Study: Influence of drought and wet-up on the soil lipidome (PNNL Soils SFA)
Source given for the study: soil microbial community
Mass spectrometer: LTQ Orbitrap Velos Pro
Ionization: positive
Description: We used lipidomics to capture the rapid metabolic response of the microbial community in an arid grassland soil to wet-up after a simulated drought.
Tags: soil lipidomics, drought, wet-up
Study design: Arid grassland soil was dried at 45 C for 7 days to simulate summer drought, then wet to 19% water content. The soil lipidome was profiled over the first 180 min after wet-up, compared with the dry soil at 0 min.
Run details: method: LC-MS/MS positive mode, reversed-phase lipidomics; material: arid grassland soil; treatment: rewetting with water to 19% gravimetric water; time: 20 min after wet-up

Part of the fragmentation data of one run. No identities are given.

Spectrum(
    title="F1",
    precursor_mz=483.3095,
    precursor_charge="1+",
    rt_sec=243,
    ions={483.3140: 100.0, 465.3003: 95.9, 447.2901: 51.3, 415.2484: 12.8, 409.2366: 18.8, 397.2368: 22.6, 395.2575: 34.8, 391.2274: 14.4, 379.2253: 13.5, 377.2463: 12.8, 341.1745: 11.7, 339.1947: 15.2, 329.1754: 12.9, 275.1277: 11.9, 243.1736: 12.9, 225.0754: 22.5, 147.0804: 12.3, 135.1167: 46.0, 133.1009: 21.3, 121.1011: 11.6, 109.1010: 11.6, 107.0852: 12.2}
)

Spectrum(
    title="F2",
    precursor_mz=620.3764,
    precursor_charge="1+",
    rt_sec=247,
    ions={603.3705: 6.4, 602.3428: 38.2, 592.4532: 87.6, 591.8174: 4.7, 575.3304: 22.1, 549.3584: 19.2, 544.3766: 24.9, 535.3665: 24.9, 521.3558: 83.4, 520.6960: 4.7, 507.3146: 100.0, 493.4024: 5.1, 479.3008: 5.0, 436.2179: 5.3, 425.4368: 4.9, 422.2550: 8.8, 408.2225: 32.8, 394.2914: 6.0, 390.2124: 4.6, 309.2099: 9.7, 295.0527: 9.2, 281.1819: 4.2}
)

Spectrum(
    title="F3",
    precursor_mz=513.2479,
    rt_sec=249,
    ions={495.2751: 100.0, 477.2981: 17.5, 459.4104: 3.0, 445.2451: 3.1, 349.1544: 27.6, 335.1974: 21.4, 331.1380: 5.2, 313.1532: 3.6, 299.0824: 3.6, 171.0592: 3.7, 153.0411: 5.8, 147.0703: 5.8}
)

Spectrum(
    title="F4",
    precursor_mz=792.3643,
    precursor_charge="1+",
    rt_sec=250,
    ions={775.4456: 100.0, 774.6813: 56.9, 773.9629: 8.5, 764.5753: 5.5, 757.5045: 7.6, 756.4986: 8.9, 724.6192: 3.6, 689.4193: 20.1, 671.3231: 9.3, 670.2997: 4.0, 603.2867: 29.8, 585.2039: 19.4, 517.2613: 75.3, 499.2366: 20.9, 498.5042: 5.7, 431.2186: 51.5, 413.2682: 18.2, 345.1782: 29.8, 327.0062: 33.1, 259.0295: 12.7, 241.0516: 27.4, 154.9939: 14.9}
)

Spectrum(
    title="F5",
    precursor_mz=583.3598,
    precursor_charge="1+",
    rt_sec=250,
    ions={566.3925: 4.9, 565.4227: 62.9, 564.4943: 11.4, 555.4369: 66.7, 554.7468: 6.0, 547.4270: 7.1, 539.4426: 24.9, 538.4280: 22.2, 537.6559: 3.0, 523.4371: 3.9, 515.3651: 6.8, 512.4033: 6.4, 497.3604: 3.4, 484.3300: 100.0, 466.4453: 4.4, 456.3930: 5.2, 439.4108: 4.2, 397.2658: 14.7, 385.2769: 17.4, 298.2078: 4.1, 286.1017: 4.8}
)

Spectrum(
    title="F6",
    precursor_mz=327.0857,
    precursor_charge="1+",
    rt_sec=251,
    ions={313.0637: 17.3, 310.1566: 13.9, 309.1697: 100.0, 308.2112: 30.0, 299.2538: 11.5, 295.2455: 7.3, 291.1095: 14.1, 285.1387: 21.1, 283.2437: 4.0, 281.2496: 12.6, 271.2179: 9.6, 267.1432: 13.1, 263.2301: 3.2, 257.1950: 4.9, 253.2428: 6.0, 251.0258: 6.3, 249.2884: 3.7, 243.0295: 6.3, 227.1076: 12.1, 225.1832: 3.2, 209.0560: 3.6, 203.0955: 5.7}
)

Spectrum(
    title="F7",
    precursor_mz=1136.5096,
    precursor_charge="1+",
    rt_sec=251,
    ions={1119.8510: 22.6, 1118.8016: 80.9, 1100.7275: 14.0, 929.3688: 14.7, 861.5681: 19.4, 843.4857: 18.8, 775.4749: 28.9, 757.3410: 47.9, 756.2537: 15.7, 689.4351: 50.0, 671.1804: 87.8, 603.3035: 88.6, 585.2591: 72.6, 584.3091: 21.8, 517.3306: 76.7, 499.1840: 61.1, 498.5427: 20.8, 431.2758: 96.1, 413.2829: 58.9, 345.1903: 59.7, 327.0451: 100.0, 241.0105: 59.8}
)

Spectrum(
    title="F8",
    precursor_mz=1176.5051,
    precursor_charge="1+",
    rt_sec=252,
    ions={1170.0189: 5.7, 1159.8778: 6.7, 1158.8004: 100.0, 1158.0469: 32.3, 1144.8234: 14.9, 1140.8281: 18.1, 1132.6608: 9.5, 1118.7054: 7.2, 1116.8558: 12.2, 1108.7802: 9.4, 1104.6263: 6.0, 1099.0076: 6.1, 1034.8577: 6.5, 974.8574: 5.6, 962.6358: 7.7, 866.9691: 6.7, 836.6332: 6.2, 746.0537: 5.4, 695.5496: 5.9, 662.5697: 8.6, 661.5259: 14.1, 631.2924: 6.1}
)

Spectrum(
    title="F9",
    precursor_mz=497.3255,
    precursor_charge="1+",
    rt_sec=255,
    ions={497.3296: 79.8, 479.3153: 100.0, 461.3051: 58.3, 429.2629: 20.9, 423.2530: 22.5, 411.2522: 29.2, 405.2423: 18.8, 395.2572: 42.0, 393.2420: 14.8, 383.2564: 15.3, 377.2459: 17.7, 355.1899: 16.2, 343.1900: 21.1, 339.1949: 21.7, 327.1954: 17.4, 289.1432: 23.4, 243.1739: 21.6, 239.0911: 39.9, 147.0802: 32.3, 145.0647: 20.7, 135.1167: 57.7, 133.1009: 27.5}
)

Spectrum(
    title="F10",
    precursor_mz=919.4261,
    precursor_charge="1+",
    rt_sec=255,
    ions={902.6811: 8.0, 901.6093: 100.0, 900.8746: 27.2, 891.6152: 4.2, 887.5648: 8.1, 886.7227: 3.1, 884.5663: 3.3, 883.6213: 17.9, 875.7056: 5.7, 875.0248: 3.3, 873.6503: 3.7, 865.5787: 4.7, 861.5380: 5.1, 859.6934: 8.0, 857.5765: 6.3, 851.5362: 5.8, 850.2563: 5.9, 833.6001: 3.1, 820.6992: 3.4, 805.6798: 4.5, 715.6008: 3.7, 599.2900: 3.2}
)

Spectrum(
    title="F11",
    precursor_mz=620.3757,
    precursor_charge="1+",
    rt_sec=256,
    ions={603.4172: 7.7, 602.4260: 64.1, 592.4532: 91.1, 585.3729: 5.8, 584.4407: 5.9, 575.4791: 21.2, 549.3528: 17.3, 544.4644: 10.1, 535.3766: 27.5, 521.3702: 78.0, 517.4049: 4.5, 507.3598: 100.0, 479.3841: 6.0, 436.2904: 4.5, 425.4341: 4.1, 422.2750: 8.5, 408.2739: 25.2, 394.1957: 9.8, 390.3257: 5.4, 309.1674: 5.5, 295.1383: 13.9, 168.0466: 4.2}
)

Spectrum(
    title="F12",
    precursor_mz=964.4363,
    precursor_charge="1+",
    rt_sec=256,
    ions={259.1170: 4.4, 241.1066: 10.1, 173.0804: 4.6, 155.0700: 100.0}
)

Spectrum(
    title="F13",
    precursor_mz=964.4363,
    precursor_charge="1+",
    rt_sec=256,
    ions={947.5526: 48.6, 946.6923: 41.2, 945.7112: 15.9, 861.5321: 14.0, 843.0765: 10.4, 775.3600: 22.2, 757.2775: 29.7, 689.3074: 72.4, 671.3776: 34.1, 670.6817: 18.3, 603.2594: 91.8, 585.2382: 52.1, 584.2695: 9.5, 517.2324: 100.0, 499.2502: 54.3, 498.5712: 20.0, 431.1613: 94.7, 413.0975: 63.4, 345.1031: 63.2, 327.0508: 87.8, 259.0169: 18.2, 240.9745: 74.5}
)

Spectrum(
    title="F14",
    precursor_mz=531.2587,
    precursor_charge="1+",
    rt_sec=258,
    ions={514.3353: 7.9, 513.3619: 100.0, 512.5620: 12.8, 503.4373: 12.7, 502.4092: 9.2, 495.3737: 17.3, 485.3891: 4.8, 477.3963: 7.3, 471.3813: 3.1, 463.3665: 4.9, 445.3182: 7.2, 432.3373: 8.1, 431.3378: 11.7, 367.2354: 24.2, 349.2855: 3.7, 335.2147: 23.6, 179.0757: 3.7, 171.0785: 3.5, 153.0457: 5.8, 147.0547: 3.4}
)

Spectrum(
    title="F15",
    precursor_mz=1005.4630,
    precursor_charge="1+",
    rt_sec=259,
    ions={988.7032: 11.4, 987.6617: 100.0, 986.8227: 64.1, 977.6965: 6.1, 974.6429: 7.2, 973.6772: 8.2, 972.8388: 9.7, 969.6873: 32.1, 968.8845: 10.0, 961.7610: 16.3, 960.8484: 9.1, 951.6074: 6.9, 947.6546: 11.9, 946.6895: 8.0, 945.5468: 20.8, 937.5434: 6.9, 929.6708: 9.7, 903.5425: 7.0, 893.5579: 6.7, 891.5346: 9.2, 840.6259: 6.2, 589.6268: 6.2}
)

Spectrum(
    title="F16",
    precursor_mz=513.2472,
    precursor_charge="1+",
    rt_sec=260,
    ions={495.2767: 100.0, 477.3313: 12.5, 445.2466: 3.8, 349.1630: 33.5, 335.1653: 25.7, 331.2145: 7.0, 317.1954: 3.4, 313.1051: 4.3, 299.1437: 4.6, 171.0722: 5.3, 153.0078: 7.4, 147.0215: 5.8}
)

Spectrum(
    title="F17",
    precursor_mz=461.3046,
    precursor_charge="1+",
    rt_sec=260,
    ions={443.2537: 100.0, 433.3044: 13.8, 425.3001: 23.6, 419.3314: 15.6, 415.2704: 3.6, 407.3256: 6.4, 405.2342: 18.4, 401.2041: 4.0, 393.2160: 7.6, 391.1740: 8.7, 387.2984: 3.5, 377.2095: 21.6, 359.2273: 8.6, 341.1889: 5.9, 339.1906: 4.2, 325.1822: 4.0}
)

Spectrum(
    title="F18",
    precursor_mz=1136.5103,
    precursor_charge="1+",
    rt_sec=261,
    ions={1119.6051: 17.3, 1118.8807: 20.1, 929.4520: 14.5, 861.5033: 22.5, 843.3896: 37.9, 775.3689: 42.1, 757.3776: 56.1, 756.6025: 21.9, 689.2988: 74.0, 671.3376: 53.9, 670.7122: 40.7, 603.1838: 95.1, 585.2750: 64.1, 584.6348: 40.4, 517.2581: 92.8, 499.1075: 94.9, 431.1520: 68.6, 413.0461: 86.5, 345.1134: 56.2, 327.0088: 100.0, 259.0219: 12.9, 240.9224: 56.4}
)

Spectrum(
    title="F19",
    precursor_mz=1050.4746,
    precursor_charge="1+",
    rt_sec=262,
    ions={1033.6000: 51.8, 1032.6965: 67.9, 843.2289: 26.8, 775.3704: 34.7, 757.3620: 51.0, 689.4747: 75.2, 671.4812: 35.2, 670.8116: 30.2, 603.4006: 72.2, 602.7015: 14.8, 585.1998: 69.6, 584.0693: 11.2, 517.2556: 91.7, 499.2724: 56.5, 498.5488: 18.2, 431.1941: 93.3, 413.1290: 60.0, 412.1902: 17.3, 345.1793: 71.8, 326.9836: 100.0, 259.1262: 15.9, 240.9528: 56.0}
)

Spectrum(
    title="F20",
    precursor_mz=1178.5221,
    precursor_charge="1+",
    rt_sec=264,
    ions={1169.5791: 6.8, 1160.8488: 100.0, 1159.9240: 16.3, 1151.3905: 7.0, 1142.9049: 12.2, 1142.1587: 11.7, 1136.0884: 6.8, 1134.8938: 13.2, 1118.7362: 7.7, 1109.6229: 8.7, 1107.0388: 7.8, 1064.8469: 8.0, 1046.6826: 7.1, 1005.8306: 8.2, 929.7599: 8.8, 777.8250: 9.4, 748.5293: 7.6, 701.2996: 6.6, 664.5699: 7.4, 663.6747: 15.4, 600.1064: 10.1, 599.3863: 15.8}
)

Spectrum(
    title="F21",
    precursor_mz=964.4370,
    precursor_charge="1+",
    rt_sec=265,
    ions={947.6620: 45.8, 946.9503: 47.7, 945.8307: 14.4, 861.3871: 12.3, 843.4203: 16.6, 775.4720: 26.5, 757.3566: 20.8, 756.5081: 15.9, 689.3696: 64.6, 671.2261: 50.9, 603.3280: 88.6, 585.1991: 60.6, 584.0209: 7.1, 517.2289: 100.0, 499.0741: 78.5, 431.2594: 89.9, 413.0547: 60.2, 411.9030: 12.0, 345.1144: 59.7, 327.0074: 90.7, 259.0349: 13.0, 241.1367: 55.6}
)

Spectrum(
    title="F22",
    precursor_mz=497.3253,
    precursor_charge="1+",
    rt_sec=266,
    ions={497.3299: 73.4, 479.3155: 100.0, 461.3051: 60.6, 429.2622: 20.1, 423.2527: 21.4, 413.2665: 18.6, 411.2520: 26.9, 405.2414: 22.4, 395.2573: 60.2, 377.2451: 17.7, 355.1905: 15.6, 343.1902: 20.9, 339.1949: 17.9, 289.1429: 20.6, 249.0910: 22.8, 243.1739: 19.7, 239.0911: 33.0, 147.0802: 46.3, 145.0646: 29.1, 135.1165: 53.5, 133.1009: 21.7, 107.0852: 14.8}
)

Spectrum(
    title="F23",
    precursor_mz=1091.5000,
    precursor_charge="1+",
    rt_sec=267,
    ions={1082.8586: 8.7, 1073.6152: 100.0, 1059.7336: 10.1, 1055.7074: 7.9, 1047.8118: 11.1, 1031.6418: 8.5, 1013.7007: 4.1, 1011.6194: 5.1, 989.7845: 4.8, 971.6464: 4.8, 947.6866: 4.4, 879.7394: 6.4, 850.5551: 5.7, 806.7822: 5.8, 799.3260: 4.5, 779.7872: 4.6, 725.5623: 4.7, 719.6150: 4.2, 677.4003: 6.3, 675.4924: 5.8, 661.5078: 4.8, 646.9813: 6.0}
)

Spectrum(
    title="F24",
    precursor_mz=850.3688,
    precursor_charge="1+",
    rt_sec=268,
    ions={833.5529: 12.5, 832.6655: 100.0, 831.6818: 6.6, 822.6592: 7.0, 818.6331: 8.9, 815.5402: 12.9, 814.6669: 16.1, 813.8060: 3.7, 806.7235: 5.3, 796.6479: 8.0, 792.5052: 4.5, 790.4550: 8.4, 786.6444: 4.9, 782.4952: 5.3, 778.7684: 6.2, 744.1552: 5.1, 627.5568: 9.3, 599.2965: 3.8, 571.2985: 15.4, 489.1827: 6.0, 463.3866: 3.3, 327.1284: 6.3}
)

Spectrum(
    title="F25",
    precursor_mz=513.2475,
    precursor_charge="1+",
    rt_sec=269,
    ions={495.2798: 100.0, 477.3448: 7.4, 445.3073: 3.2, 349.2136: 43.9, 335.2090: 44.1, 331.1724: 7.9, 317.2214: 5.2, 313.1672: 6.0, 299.1709: 5.0, 171.0366: 7.7, 153.0613: 9.8, 147.0451: 8.7}
)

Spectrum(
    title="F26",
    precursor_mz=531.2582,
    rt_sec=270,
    ions={513.3651: 100.0, 512.5592: 12.5, 503.4007: 11.6, 502.4230: 10.2, 495.3735: 17.1, 485.3934: 6.2, 477.4257: 5.4, 471.2394: 3.8, 463.3039: 5.1, 459.3064: 4.5, 445.1840: 3.8, 432.3081: 9.4, 431.3130: 10.7, 367.1861: 19.8, 349.2247: 4.3, 335.2590: 19.6, 317.2021: 6.0, 299.2696: 4.1, 179.0813: 3.9, 171.0844: 4.1, 153.0713: 6.0, 147.0546: 4.7}
)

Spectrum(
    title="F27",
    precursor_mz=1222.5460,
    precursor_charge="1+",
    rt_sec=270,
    ions={1205.7253: 15.3, 1204.8811: 32.1, 947.5089: 20.4, 929.6451: 12.7, 929.0074: 13.6, 861.6386: 14.2, 843.3362: 39.7, 775.5580: 35.3, 757.2615: 59.9, 756.3204: 13.3, 689.4621: 72.5, 671.2748: 77.6, 603.2621: 73.7, 585.1091: 100.0, 517.3025: 91.5, 499.1086: 95.2, 497.9878: 11.1, 431.1997: 75.0, 413.0243: 94.4, 345.1482: 54.8, 327.0341: 99.8, 240.9544: 41.9}
)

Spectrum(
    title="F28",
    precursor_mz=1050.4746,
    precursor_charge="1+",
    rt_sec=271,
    ions={1033.6472: 49.7, 1032.8955: 33.1, 861.3764: 13.8, 843.4144: 15.5, 842.5012: 10.2, 775.4240: 43.8, 757.5262: 43.1, 756.5793: 16.2, 689.3829: 66.5, 671.1682: 75.7, 603.3985: 80.1, 585.3060: 73.8, 517.2648: 76.0, 499.3498: 68.4, 498.6733: 20.9, 431.2104: 89.7, 413.1974: 76.2, 412.3140: 23.5, 345.1354: 66.7, 327.0790: 100.0, 259.1190: 14.2, 241.0440: 76.8}
)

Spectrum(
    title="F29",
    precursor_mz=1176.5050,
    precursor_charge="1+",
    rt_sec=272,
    ions={1159.7563: 100.0, 1159.0002: 28.7, 1108.6362: 31.3, 1105.9426: 37.5, 1103.1885: 35.2, 1065.8394: 24.6, 1041.6666: 17.6, 978.5581: 20.5, 913.5362: 16.7, 861.2595: 22.0, 785.6568: 23.4, 777.8124: 13.5, 757.4618: 22.0, 737.8145: 13.7, 695.4221: 27.1, 663.7410: 19.0, 662.5989: 14.4, 647.5190: 29.7, 500.5114: 13.5, 454.3193: 30.8, 413.3889: 17.3, 327.1027: 18.1}
)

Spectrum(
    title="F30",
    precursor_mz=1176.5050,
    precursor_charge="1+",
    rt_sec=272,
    ions={1160.0468: 44.1, 1158.7019: 100.0, 1147.1616: 21.4, 1144.7408: 50.3, 1140.7245: 18.4, 1092.0209: 12.4, 1090.8577: 16.7, 980.5643: 21.0, 978.7351: 15.1, 966.9816: 11.0, 964.4495: 21.6, 792.3397: 16.6, 748.3773: 12.8, 720.4559: 11.7, 715.0303: 12.6, 713.5154: 10.8, 689.6019: 16.9, 684.3704: 11.7, 649.8091: 17.2, 588.0118: 12.8, 574.5068: 17.6, 524.6002: 10.1}
)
